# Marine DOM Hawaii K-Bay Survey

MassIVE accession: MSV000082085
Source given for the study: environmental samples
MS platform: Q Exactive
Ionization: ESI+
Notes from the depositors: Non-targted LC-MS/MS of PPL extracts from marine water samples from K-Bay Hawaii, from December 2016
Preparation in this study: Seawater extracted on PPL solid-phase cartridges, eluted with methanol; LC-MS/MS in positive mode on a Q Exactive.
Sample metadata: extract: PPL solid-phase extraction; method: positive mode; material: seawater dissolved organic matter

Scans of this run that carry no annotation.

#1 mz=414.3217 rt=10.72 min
mz = np.array([85.101,89.060,93.070,121.065,133.086,165.091,209.117,231.138,271.154,272.157])
relInt = np.array([26,60,11,79,33,51,13,15,100,19])

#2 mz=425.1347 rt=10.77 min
mz = np.array([207.063,281.136,282.139,309.130,327.141,365.194,366.197,369.152])
relInt = np.array([9,28,4,7,5,100,25,5])

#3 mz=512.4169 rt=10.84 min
mz = np.array([85.101,87.044,89.060,90.063,117.091,133.086,177.112,257.247,327.201,495.389])
relInt = np.array([18,4,100,5,5,54,17,6,8,10])

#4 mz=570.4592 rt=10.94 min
mz = np.array([85.101,87.044,89.060,117.091,133.086,177.112,221.138,371.228,447.348,553.433])
relInt = np.array([18,6,100,5,75,24,4,14,4,6])

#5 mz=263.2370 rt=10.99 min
mz = np.array([81.070,93.070,95.086,107.085,109.101,121.101,123.117,149.133,245.227,263.237])
relInt = np.array([96,20,100,16,68,24,37,18,26,97])

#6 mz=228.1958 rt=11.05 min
mz = np.array([81.070,83.086,95.086,97.101,109.101,119.975,163.965,175.148,193.159,211.128])
relInt = np.array([34,44,100,27,64,22,23,72,31,38])

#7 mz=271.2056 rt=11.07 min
mz = np.array([95.086,109.101,121.065,159.117,215.143,227.180,230.140,243.211,253.195,271.206])
relInt = np.array([10,4,5,4,5,5,5,10,6,100])

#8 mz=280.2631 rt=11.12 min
mz = np.array([81.070,83.086,95.086,97.101,109.101,121.101,133.101,245.227,263.236,280.263])
relInt = np.array([91,51,100,36,64,34,34,43,52,51])

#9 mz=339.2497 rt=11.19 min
mz = np.array([81.070,83.086,95.085,97.101,109.101,133.101,139.076,300.062,301.058,339.250])
relInt = np.array([1,1,2,1,2,1,1,2,2,100])

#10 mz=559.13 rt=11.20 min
mz = np.array([358.069,359.067,559.132])
relInt = np.array([1,1,100])

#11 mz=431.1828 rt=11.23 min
mz = np.array([90.977,156.138,158.964,210.092,226.952,243.072,244.080,367.239,391.209,431.184])
relInt = np.array([74,5,55,9,53,14,8,5,5,100])

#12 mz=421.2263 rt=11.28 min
mz = np.array([89.058,90.975,133.084,146.980,195.123,223.118,321.144,341.267,342.270,381.222])
relInt = np.array([18,5,12,10,25,5,10,100,28,10])

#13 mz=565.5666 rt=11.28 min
mz = np.array([90.977,158.964,226.952,281.295,282.278,299.305,309.326,310.309,311.313,327.337])
relInt = np.array([25,27,50,28,97,22,28,100,21,20])

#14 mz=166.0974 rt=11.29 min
mz = np.array([84.045,124.087,125.071,125.082,125.090,166.098])
relInt = np.array([5,100,9,10,8,33])

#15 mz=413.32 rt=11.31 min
mz = np.array([85.101,139.075,265.216,283.226,371.162,372.167,372.244,373.163,373.253,413.325])
relInt = np.array([3,6,8,3,6,54,3,21,9,100])

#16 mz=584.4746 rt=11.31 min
mz = np.array([85.101,87.044,89.060,97.101,117.091,133.086,177.112,226.952,371.228,567.448])
relInt = np.array([20,10,100,8,7,55,22,9,8,9])

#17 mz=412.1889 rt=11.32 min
mz = np.array([233.190,234.194,371.163,372.166])
relInt = np.array([22,5,100,28])

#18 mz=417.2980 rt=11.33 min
mz = np.array([185.115,186.118,417.298])
relInt = np.array([100,10,76])

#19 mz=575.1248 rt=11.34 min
mz = np.array([371.163,372.166,439.150,440.154])
relInt = np.array([100,27,22,7])

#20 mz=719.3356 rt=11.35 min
mz = np.array([371.163,372.167,719.335])
relInt = np.array([100,23,26])

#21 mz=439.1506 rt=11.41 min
mz = np.array([87.043,371.163,372.166])
relInt = np.array([5,100,31])

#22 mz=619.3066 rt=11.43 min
mz = np.array([90.977,195.060,239.087,499.361,500.365,539.350,619.309])
relInt = np.array([1,1,1,15,4,1,100])

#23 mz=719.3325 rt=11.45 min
mz = np.array([371.163,372.166,719.334])
relInt = np.array([100,25,26])

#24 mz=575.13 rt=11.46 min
mz = np.array([371.163,372.166,439.150,440.153])
relInt = np.array([100,26,22,7])

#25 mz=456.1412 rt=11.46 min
mz = np.array([95.086,116.053,172.115,184.889,252.876,345.162,371.163,372.166,374.164,401.224])
relInt = np.array([6,5,5,11,9,13,100,30,5,34])

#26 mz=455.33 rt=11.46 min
mz = np.array([95.086,109.101,116.053,172.116,184.889,252.877,371.163,373.163,415.191,455.335])
relInt = np.array([5,5,4,4,6,4,100,12,4,75])

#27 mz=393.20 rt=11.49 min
mz = np.array([89.060,90.977,116.053,130.086,145.122,171.139,172.116,172.141,173.119,204.088])
relInt = np.array([15,15,75,5,8,5,100,7,13,23])

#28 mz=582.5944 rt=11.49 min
mz = np.array([90.977,158.964,226.952,281.295,282.278,283.282,299.305,300.310,537.536,538.538])
relInt = np.array([12,13,20,40,100,24,26,7,21,14])

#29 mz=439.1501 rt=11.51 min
mz = np.array([87.044,90.977,95.086,357.149,371.163,372.166,399.205])
relInt = np.array([18,3,3,4,100,30,6])

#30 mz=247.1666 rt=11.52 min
mz = np.array([124.087,125.091,148.087,165.114,225.043,227.023])
relInt = np.array([100,8,3,3,28,4])

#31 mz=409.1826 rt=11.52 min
mz = np.array([89.042,116.053,117.057,172.116,173.119,204.088])
relInt = np.array([4,75,4,100,12,23])

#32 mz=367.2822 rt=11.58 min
mz = np.array([81.070,90.977,158.964,162.998,336.269,350.284,367.282])
relInt = np.array([1,14,4,2,1,1,100])

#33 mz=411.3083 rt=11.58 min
mz = np.array([253.177,371.163,411.308])
relInt = np.array([7,100,77])

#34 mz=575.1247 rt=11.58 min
mz = np.array([121.101,249.013,371.163,372.167,439.151,440.153])
relInt = np.array([6,4,100,24,18,7])

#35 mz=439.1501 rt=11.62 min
mz = np.array([87.043,371.163,372.166,399.195])
relInt = np.array([7,100,33,3])

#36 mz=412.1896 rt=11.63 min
mz = np.array([371.163,372.166,380.257])
relInt = np.array([100,30,3])

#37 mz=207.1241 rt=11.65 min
mz = np.array([80.948,83.061,124.087,148.087,149.071,165.114,166.098,166.119,190.098,207.124])
relInt = np.array([9,18,28,30,11,100,40,8,8,35])

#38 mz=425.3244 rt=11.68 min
mz = np.array([90.977,144.081,357.147,385.179,385.251,425.324])
relInt = np.array([6,6,7,100,10,55])

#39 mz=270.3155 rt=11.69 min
mz = np.array([85.101,124.087,135.003,148.087,184.890,189.113,203.065,225.110,243.177,270.315])
relInt = np.array([1,2,19,1,1,1,1,1,2,100])

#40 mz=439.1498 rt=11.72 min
mz = np.array([82.945,87.044,90.977,218.919,233.190,357.147,371.163,372.167,399.199,399.273])
relInt = np.array([8,58,7,7,4,8,100,26,17,9])

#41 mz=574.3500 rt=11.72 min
mz = np.array([80.948,90.977,101.071,107.967,216.923,226.951,371.163,390.333,439.151,574.349])
relInt = np.array([10,20,5,6,6,11,100,10,27,49])

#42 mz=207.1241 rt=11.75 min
mz = np.array([83.061,124.087,148.087,149.071,150.066,165.114,166.098,166.119,190.097,207.124])
relInt = np.array([17,29,32,7,8,100,40,7,9,34])

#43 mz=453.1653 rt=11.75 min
mz = np.array([80.948,90.977,371.163,385.179,386.182])
relInt = np.array([4,5,11,100,28])

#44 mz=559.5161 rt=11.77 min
mz = np.array([90.977,101.071,122.060,135.003,385.179,536.361,536.861,559.517])
relInt = np.array([1,17,2,1,5,1,1,100])

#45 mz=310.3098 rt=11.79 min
mz = np.array([81.070,83.086,95.086,97.101,109.101,111.117,135.117,275.273,293.284,310.310])
relInt = np.array([35,58,34,50,27,30,29,36,36,100])

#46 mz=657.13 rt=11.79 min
mz = np.array([89.060,90.977,158.964,226.952,385.179,386.182,453.166,454.169,521.153])
relInt = np.array([4,9,6,4,100,31,29,10,4])

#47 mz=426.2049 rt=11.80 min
mz = np.array([385.179,386.182])
relInt = np.array([100,29])

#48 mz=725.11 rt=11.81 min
mz = np.array([87.044,90.977,158.964,226.952,385.179,386.182,453.166,454.169,521.156,685.436])
relInt = np.array([8,6,4,5,100,26,25,9,9,7])

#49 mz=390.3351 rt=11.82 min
mz = np.array([149.023,167.034,390.335])
relInt = np.array([95,9,100])

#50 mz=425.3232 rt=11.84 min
mz = np.array([385.179,425.324])
relInt = np.array([100,32])

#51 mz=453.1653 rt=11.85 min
mz = np.array([189.016,301.140,371.162,385.179,386.182,413.266])
relInt = np.array([4,13,4,69,20,100])

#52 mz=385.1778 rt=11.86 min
mz = np.array([90.977,107.967,142.185,181.950,209.158,311.737,385.178])
relInt = np.array([1,4,1,1,1,1,100])

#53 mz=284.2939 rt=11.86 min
mz = np.array([80.948,90.977,107.967,158.964,175.954,216.922,243.288,257.193,284.295])
relInt = np.array([31,42,100,8,9,6,18,4,62])

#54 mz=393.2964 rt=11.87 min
mz = np.array([89.060,90.977,116.053,130.123,158.964,172.115,195.123,281.172,282.174,393.297])
relInt = np.array([1,5,4,2,2,6,1,4,1,100])

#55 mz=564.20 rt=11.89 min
mz = np.array([209.117,210.121,237.113,238.115,281.295,282.279,299.305,309.326,310.310,327.337])
relInt = np.array([100,49,84,41,28,78,22,27,83,20])

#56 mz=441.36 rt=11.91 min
mz = np.array([87.044,90.977,109.101,111.099,111.117,170.031,361.274,373.163,401.207,441.356])
relInt = np.array([1,1,1,1,1,1,1,1,1,100])

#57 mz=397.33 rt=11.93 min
mz = np.array([90.977,90.989,107.967,109.101,158.964,254.199,309.864,357.148,379.313,397.328])
relInt = np.array([2,1,7,1,2,1,1,13,6,100])

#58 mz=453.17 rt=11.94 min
mz = np.array([80.948,90.977,371.164,385.179,386.182,413.209])
relInt = np.array([4,4,17,100,28,6])

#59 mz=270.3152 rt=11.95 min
mz = np.array([90.977,124.087,135.003,135.117,148.087,225.110,230.089,230.140,270.315])
relInt = np.array([1,2,29,2,1,2,1,1,100])

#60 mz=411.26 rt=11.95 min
mz = np.array([90.977,107.967,109.101,183.099,185.115,343.134,371.163,375.287,376.290])
relInt = np.array([3,7,3,8,8,3,100,90,27])

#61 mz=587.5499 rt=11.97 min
mz = np.array([87.044,90.977,95.086,254.988,269.247,283.263,385.178,453.167,565.382,587.549])
relInt = np.array([4,1,1,1,1,1,14,3,2,100])

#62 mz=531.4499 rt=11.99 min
mz = np.array([90.977,107.967,158.964,194.115,195.118,226.952,243.942])
relInt = np.array([40,6,31,100,12,32,5])

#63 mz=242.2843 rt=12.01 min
mz = np.array([85.101,90.977,91.925,106.951,107.967,175.034,242.284])
relInt = np.array([12,9,1,5,25,1,100])

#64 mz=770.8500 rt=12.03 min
mz = np.array([90.977,158.964,226.952,227.955,294.939,362.927,430.914])
relInt = np.array([34,51,100,4,4,21,11])

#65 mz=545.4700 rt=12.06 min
mz = np.array([83.085,90.977,127.098,147.936,167.086,264.191,491.887,513.438,514.444,545.466])
relInt = np.array([1,4,1,1,1,1,1,8,2,100])

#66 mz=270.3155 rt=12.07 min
mz = np.array([90.977,124.087,135.003,135.117,148.087,189.113,225.110,270.315])
relInt = np.array([3,2,35,3,2,2,1,100])

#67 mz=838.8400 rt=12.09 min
mz = np.array([87.044,90.977,158.964,226.952,227.955,294.937,362.926,430.913])
relInt = np.array([8,32,45,100,5,6,28,19])

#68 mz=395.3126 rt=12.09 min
mz = np.array([90.977,91.925,105.070,107.967,123.941,125.836,158.964,172.115,218.173,395.310])
relInt = np.array([37,2,2,13,2,2,13,3,2,100])

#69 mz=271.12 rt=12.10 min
mz = np.array([90.977,124.087,135.003,148.087,162.998,189.113,225.109,230.140,231.125,254.248])
relInt = np.array([7,8,100,7,16,9,8,97,34,30])

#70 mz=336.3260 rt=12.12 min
mz = np.array([81.070,83.086,95.086,97.101,109.101,121.101,123.117,301.288,319.299,336.326])
relInt = np.array([86,58,100,51,64,31,30,38,56,27])

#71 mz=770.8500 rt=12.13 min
mz = np.array([90.977,158.964,226.952,227.955,294.938,362.926,430.915])
relInt = np.array([35,48,100,5,5,23,10])

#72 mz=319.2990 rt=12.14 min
mz = np.array([81.070,83.086,95.086,109.101,121.101,123.117,135.117,184.889,301.289,319.299])
relInt = np.array([65,18,71,55,14,27,14,46,18,100])

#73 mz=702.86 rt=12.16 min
mz = np.array([90.977,158.964,226.952,227.955,294.938,362.926,430.913])
relInt = np.array([43,53,100,3,4,18,5])

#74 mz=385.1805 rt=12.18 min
mz = np.array([80.948,90.977,91.925,93.021,107.967,134.872,181.950,196.846,280.250,385.180])
relInt = np.array([4,9,6,4,17,4,6,5,4,100])

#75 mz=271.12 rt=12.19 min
mz = np.array([90.977,124.087,135.003,148.087,149.071,162.998,225.112,230.140,231.124,254.248])
relInt = np.array([8,6,100,10,5,22,6,77,39,24])

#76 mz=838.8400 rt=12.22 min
mz = np.array([87.044,90.977,158.964,226.952,227.955,294.938,362.927,430.914])
relInt = np.array([6,24,44,100,3,6,30,21])

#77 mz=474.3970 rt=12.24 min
mz = np.array([90.977,135.003,137.060,137.134,138.063,270.978,339.158,420.400])
relInt = np.array([11,100,73,5,7,24,5,5])

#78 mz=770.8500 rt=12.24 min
mz = np.array([90.977,158.964,226.952,227.955,294.938,362.927,430.914])
relInt = np.array([35,49,100,4,3,20,11])

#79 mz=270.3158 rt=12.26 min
mz = np.array([90.977,124.087,135.003,225.110,270.315])
relInt = np.array([2,5,46,2,100])

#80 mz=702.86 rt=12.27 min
mz = np.array([87.044,90.977,158.964,226.952,227.955,294.939,362.927,430.914])
relInt = np.array([3,35,50,100,4,6,20,5])

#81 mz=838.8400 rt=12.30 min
mz = np.array([87.044,90.977,158.964,226.952,227.954,294.938,362.927,430.914])
relInt = np.array([4,31,49,100,4,4,27,19])

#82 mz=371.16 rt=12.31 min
mz = np.array([82.945,90.977,91.058,106.130,133.065,166.992,185.939,283.263,371.164])
relInt = np.array([13,10,13,6,6,6,7,8,100])

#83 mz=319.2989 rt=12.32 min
mz = np.array([81.070,83.086,93.070,95.086,109.101,121.101,123.117,184.889,301.289,319.299])
relInt = np.array([79,17,15,92,52,15,33,50,18,100])

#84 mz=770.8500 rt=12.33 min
mz = np.array([90.977,158.964,226.952,227.954,294.939,362.927,430.914])
relInt = np.array([37,51,100,4,5,24,12])

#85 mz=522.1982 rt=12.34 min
mz = np.array([82.945,87.044,90.977,91.927,124.087,218.919,358.309,359.311,360.323,361.326])
relInt = np.array([6,25,26,6,5,6,100,27,45,17])

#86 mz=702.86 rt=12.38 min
mz = np.array([87.044,90.977,158.964,226.952,227.955,294.939,362.927,430.915])
relInt = np.array([3,41,52,100,4,5,21,5])

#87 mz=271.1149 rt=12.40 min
mz = np.array([90.977,135.003,148.087,149.071,162.998,184.889,230.140,231.124,254.248,271.115])
relInt = np.array([2,59,4,3,19,4,44,18,11,100])

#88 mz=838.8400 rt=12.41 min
mz = np.array([87.044,90.977,158.964,226.952,294.938,362.926,430.913])
relInt = np.array([4,32,50,100,4,22,20])

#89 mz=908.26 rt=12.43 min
mz = np.array([90.977,91.057,158.964,167.056,226.952,239.095,299.061,301.058,355.070,359.029])
relInt = np.array([42,80,52,38,100,49,55,32,40,35])

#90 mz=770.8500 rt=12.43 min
mz = np.array([90.977,158.964,226.952,227.956,294.938,362.927,430.914])
relInt = np.array([35,48,100,4,4,20,10])

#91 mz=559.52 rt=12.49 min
mz = np.array([90.977,135.003,162.997,171.139,179.884,200.841,223.130,303.373,335.182,559.519])
relInt = np.array([2,2,1,2,1,1,1,1,1,100])

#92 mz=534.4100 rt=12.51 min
mz = np.array([96.044,129.070,162.998,195.971,197.096,198.099,263.958,331.945,399.193,534.413])
relInt = np.array([21,2,1,2,7,1,3,1,1,100])

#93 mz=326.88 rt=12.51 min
mz = np.array([90.977,158.964])
relInt = np.array([100,15])

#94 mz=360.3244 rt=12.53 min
mz = np.array([83.120,107.967,184.888,322.144,350.749,360.324])
relInt = np.array([1,2,1,2,1,100])

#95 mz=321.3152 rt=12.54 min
mz = np.array([81.070,83.086,95.086,97.101,109.101,111.117,121.101,123.117,303.304,321.315])
relInt = np.array([38,42,40,41,24,16,15,14,24,100])

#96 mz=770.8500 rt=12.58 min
mz = np.array([90.977,158.964,226.952,227.955,294.939,362.926,430.914])
relInt = np.array([36,45,100,4,4,21,10])

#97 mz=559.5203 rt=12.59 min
mz = np.array([90.977,135.003,158.964,164.026,226.951,270.983,285.967,357.147,492.412,559.519])
relInt = np.array([2,2,1,1,1,1,1,1,1,100])

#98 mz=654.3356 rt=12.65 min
mz = np.array([90.977,91.927,107.086,162.998,166.123,226.952,265.961,526.424,527.428,654.336])
relInt = np.array([3,2,2,3,3,2,2,39,19,100])

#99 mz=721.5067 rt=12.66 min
mz = np.array([87.044,90.977,117.091,158.964,226.952,231.973,362.928,505.402,506.405,603.732])
relInt = np.array([100,26,9,12,24,6,8,61,12,6])

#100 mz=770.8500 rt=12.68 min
mz = np.array([90.977,109.076,158.964,226.952,227.955,294.938,362.927,430.914])
relInt = np.array([35,4,50,100,4,4,21,10])
